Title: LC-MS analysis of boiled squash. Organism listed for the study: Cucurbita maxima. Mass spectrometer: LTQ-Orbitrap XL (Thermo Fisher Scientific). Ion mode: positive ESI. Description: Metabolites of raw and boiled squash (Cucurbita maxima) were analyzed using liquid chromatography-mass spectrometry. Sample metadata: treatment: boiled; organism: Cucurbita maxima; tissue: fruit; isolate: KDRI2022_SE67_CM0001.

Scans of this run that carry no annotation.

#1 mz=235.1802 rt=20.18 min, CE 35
86.0419 999
87.1103 45

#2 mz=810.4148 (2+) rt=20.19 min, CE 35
736.2807 999
737.0163 915
680.0418 907
1164.3997 333
788.1295 267
666.0715 240
1165.5083 197
1065.4739 162
723.0746 149
1221.5109 149

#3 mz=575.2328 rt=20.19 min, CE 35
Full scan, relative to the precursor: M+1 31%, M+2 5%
413.1191 999
233.0324 575
215.1100 430
251.0880 427
395.2062 307
205.1912 257
187.1521 228
173.0236 146
377.1985 107
191.1209 98

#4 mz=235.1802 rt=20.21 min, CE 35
86.0415 999
87.0654 57

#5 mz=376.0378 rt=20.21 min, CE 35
307.9621 999
308.9967 56

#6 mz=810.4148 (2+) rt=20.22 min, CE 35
736.5595 999
679.7836 350
680.5167 277
1164.4045 195
737.4482 162
722.9109 151
1165.4985 124
788.6063 95
666.5252 95
1065.4025 92

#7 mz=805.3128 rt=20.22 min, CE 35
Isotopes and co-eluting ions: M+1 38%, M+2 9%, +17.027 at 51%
782.5189 999
730.9296 984
796.4678 751
788.0669 582
781.9044 342
773.6142 333
748.8289 268
790.4033 246
706.5381 241
691.2134 209

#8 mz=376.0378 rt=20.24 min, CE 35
307.9141 999
308.9373 72

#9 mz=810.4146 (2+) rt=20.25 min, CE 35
736.3080 999
737.0126 848
679.8083 477
680.4587 413
1164.4465 312
788.0682 266
722.6652 237
666.0560 208
1165.5325 144
1221.4742 131

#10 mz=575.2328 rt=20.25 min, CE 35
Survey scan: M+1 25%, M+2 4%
413.0973 999
233.0455 391
250.9932 313
215.2230 287
395.1957 261
205.1000 222
187.0708 145
209.1463 95
173.0437 91
191.1872 80

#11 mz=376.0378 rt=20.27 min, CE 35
307.9139 999
308.9626 67

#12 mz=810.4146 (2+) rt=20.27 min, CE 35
736.3343 999
680.0541 719
737.0480 637
1164.4897 269
666.0751 187
1165.4834 149
787.9094 132
1221.4355 124
788.5672 123
1065.4185 118

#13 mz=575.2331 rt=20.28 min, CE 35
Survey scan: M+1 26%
413.0825 999
233.0795 465
251.1824 257
215.1104 251
395.1761 218
205.1767 178
187.2016 170
377.1471 114
191.0772 97
209.0904 87

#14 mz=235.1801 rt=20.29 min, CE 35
86.0513 999
87.0302 44

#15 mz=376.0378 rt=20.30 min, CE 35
307.9070 999
308.9254 63

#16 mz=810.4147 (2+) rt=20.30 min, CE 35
736.2820 999
680.0460 894
737.0076 825
1164.5286 311
788.0716 252
1165.4819 149
665.9229 147
680.9686 138
1221.4792 131
723.1119 126

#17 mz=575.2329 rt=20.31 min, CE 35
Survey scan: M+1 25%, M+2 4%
413.1413 999
233.1980 360
215.1922 220
205.0680 193
251.1826 177
395.1198 176
186.9404 172
173.0156 122
377.2393 110
365.1904 65

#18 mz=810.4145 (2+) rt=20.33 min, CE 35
736.5314 999
680.1577 543
1164.4788 187
788.1131 185
737.4395 160
666.2217 144
722.6202 122
1165.5042 116
1221.5061 102
1065.3645 88

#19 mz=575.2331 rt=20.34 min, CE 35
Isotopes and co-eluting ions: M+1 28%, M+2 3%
413.0837 999
251.1294 306
233.2292 299
215.0920 224
205.1533 169
395.0936 120
187.1400 119
209.0756 96
191.1283 79
377.0642 76

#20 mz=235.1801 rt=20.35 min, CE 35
86.0411 999
87.0864 52

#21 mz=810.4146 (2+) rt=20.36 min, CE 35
736.3753 999
737.0255 782
679.7864 544
680.5088 470
1164.4460 309
722.6193 189
788.5203 187
1165.4716 168
787.8054 145
1065.4235 145

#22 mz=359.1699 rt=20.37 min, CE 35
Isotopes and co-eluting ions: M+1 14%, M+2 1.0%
197.0546 999
228.0782 78
179.0641 60
341.1583 32

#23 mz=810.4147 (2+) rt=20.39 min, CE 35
736.2938 999
737.0113 970
679.8666 576
680.5278 444
1164.4900 345
666.0882 256
788.4888 215
1165.5430 201
1221.5956 160
722.3231 160

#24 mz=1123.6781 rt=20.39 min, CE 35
1065.5659 999
1105.5708 244
994.5508 74
1037.5315 41
1095.6086 37

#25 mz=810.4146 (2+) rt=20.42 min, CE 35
737.0065 999
736.2961 981
679.8002 598
680.5355 555
1164.5459 361
1165.5645 203
787.8666 200
788.5603 181
1221.5409 176
723.0912 149

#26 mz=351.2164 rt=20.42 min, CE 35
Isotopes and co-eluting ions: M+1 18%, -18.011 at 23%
333.0455 999
305.1247 42
287.1328 42

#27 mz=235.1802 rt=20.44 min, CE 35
86.0529 999
87.1315 50

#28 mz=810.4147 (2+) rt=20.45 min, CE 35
736.5691 999
679.9393 392
680.5792 209
1164.5167 176
788.0620 157
722.6247 132
666.0762 131
737.4846 116
1165.5222 103
1065.3584 85

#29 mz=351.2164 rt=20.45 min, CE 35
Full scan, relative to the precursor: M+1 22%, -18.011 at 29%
333.1614 999
305.0286 62
287.2934 52

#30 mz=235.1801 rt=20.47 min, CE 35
86.0491 999
87.0331 62

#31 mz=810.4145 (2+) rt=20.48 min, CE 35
736.3671 999
680.0432 853
737.0377 705
1164.4445 282
722.6111 217
666.0441 203
1165.4958 156
787.8365 147
1221.4192 137
1065.4159 122

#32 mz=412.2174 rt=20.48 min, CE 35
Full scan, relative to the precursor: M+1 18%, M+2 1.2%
294.9374 999
263.0432 592
258.9597 484
276.8835 207
233.0971 176
294.2681 157
163.1037 113
216.9834 108
258.3236 100
245.2054 99

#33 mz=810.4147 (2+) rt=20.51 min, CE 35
736.5235 999
680.0170 554
1164.4714 222
666.0635 166
737.4561 154
1165.4524 115
1221.4674 108
788.5193 103
723.0126 102
1065.3655 100

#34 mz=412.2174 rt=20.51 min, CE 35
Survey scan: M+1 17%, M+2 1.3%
294.8859 999
262.9651 499
258.9614 376
276.8481 177
233.1038 140
163.0067 110
245.1764 85
216.8748 84
258.3142 81
215.1890 74

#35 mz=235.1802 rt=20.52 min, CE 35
86.0372 999
87.0426 56

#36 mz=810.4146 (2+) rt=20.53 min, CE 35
736.3671 999
737.0037 764
679.7872 483
680.5058 482
1164.4086 318
722.6537 185
1165.4692 169
788.5219 150
1221.5109 143
665.8282 141

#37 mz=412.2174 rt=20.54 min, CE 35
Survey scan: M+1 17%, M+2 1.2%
294.9113 999
263.0071 498
258.9923 427
233.0831 142
276.9955 139
162.9856 106
215.0530 92
216.9796 92
394.7708 79
241.0814 79

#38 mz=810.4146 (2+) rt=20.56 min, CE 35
736.5510 999
679.7778 296
680.4781 281
1164.5864 203
737.4935 168
788.0698 155
666.0063 129
722.5925 118
1165.5358 118
1221.4788 89

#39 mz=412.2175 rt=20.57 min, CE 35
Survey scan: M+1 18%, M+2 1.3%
294.8154 999
259.0126 415
263.1610 390
277.0193 170
233.0194 132
162.8829 120
245.1369 88
215.1251 78
144.9342 68
217.0482 65

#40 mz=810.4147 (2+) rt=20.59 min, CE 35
680.0036 999
737.0280 941
736.2447 868
1164.4709 364
788.0993 319
722.6425 288
1165.5432 196
665.7598 161
666.4722 150
1221.4647 143

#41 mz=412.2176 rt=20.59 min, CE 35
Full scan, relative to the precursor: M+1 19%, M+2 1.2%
294.9044 999
262.9719 564
259.1149 329
343.8935 262
233.0283 185
276.9625 165
241.0109 94
245.1060 88
162.9434 88
216.9922 84

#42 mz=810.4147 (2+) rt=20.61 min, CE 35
736.5489 999
679.9944 532
1164.4175 224
788.3519 164
737.4625 162
1165.5013 122
665.8376 114
722.9827 111
1221.5615 101
680.8868 87

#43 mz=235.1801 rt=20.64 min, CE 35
86.0301 999
87.1274 53

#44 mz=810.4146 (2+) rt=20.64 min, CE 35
736.3117 999
737.0566 680
679.7820 519
680.5197 453
1164.4353 285
788.0610 259
1165.4880 179
665.8336 134
1065.4120 125
1221.6545 122

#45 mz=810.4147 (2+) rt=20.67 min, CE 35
736.5477 999
680.0045 479
1164.4890 186
788.0173 140
737.4069 126
1165.4844 107
665.8248 88
1221.5074 85
666.6292 83
1065.4150 82

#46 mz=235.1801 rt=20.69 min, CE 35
86.0686 999
87.0288 47

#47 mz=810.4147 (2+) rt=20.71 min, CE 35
736.5266 999
680.0685 524
1164.5256 218
737.4860 173
788.0467 166
666.0326 150
1165.5181 95
1065.4749 89
1221.4730 86
723.0314 84

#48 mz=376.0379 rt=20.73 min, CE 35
307.9316 999
309.0051 51

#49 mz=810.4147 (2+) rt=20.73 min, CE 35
736.3269 999
737.0862 706
679.9751 700
1164.4476 272
680.9544 179
1165.5710 152
788.5992 147
1221.4352 145
722.5182 141
665.8478 119

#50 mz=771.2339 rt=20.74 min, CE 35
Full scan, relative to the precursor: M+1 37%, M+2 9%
759.1776 999
317.1683 958
753.2867 713
739.0716 659
607.4964 651
734.9802 460
760.1359 417
462.8751 400
521.7905 340
427.1989 300

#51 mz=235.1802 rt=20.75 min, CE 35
86.0382 999
87.1268 53

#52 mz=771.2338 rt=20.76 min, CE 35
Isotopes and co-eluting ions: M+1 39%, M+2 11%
317.0840 999
624.8079 272
478.9123 123
463.1460 56

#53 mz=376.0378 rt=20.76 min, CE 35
307.9433 999
308.9598 86

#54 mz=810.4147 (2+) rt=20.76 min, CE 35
736.5583 999
679.8232 383
1164.4506 196
680.4404 187
737.4277 130
1165.5153 118
788.5557 102
722.4235 101
1221.5266 95
1065.4106 91

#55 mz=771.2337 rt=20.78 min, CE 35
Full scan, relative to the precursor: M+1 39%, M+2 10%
317.1265 999
624.7311 302
478.9458 133
462.9363 59

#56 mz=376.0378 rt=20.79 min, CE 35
307.9697 999
308.9401 84

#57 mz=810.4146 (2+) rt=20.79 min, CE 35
736.7271 999
679.8330 296
680.5997 256
1164.4711 179
788.0878 157
666.0469 134
722.6089 129
1165.4744 118
1065.4684 85
1221.4507 82

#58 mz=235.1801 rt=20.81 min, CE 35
86.0399 999
87.0587 58

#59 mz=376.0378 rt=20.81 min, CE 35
307.9641 999
308.9408 52

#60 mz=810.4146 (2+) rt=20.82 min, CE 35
736.4643 999
679.7853 458
1164.4167 243
787.9846 181
665.9579 160
722.5584 150
680.4056 139
1221.5181 119
1065.4028 104
1165.5442 93
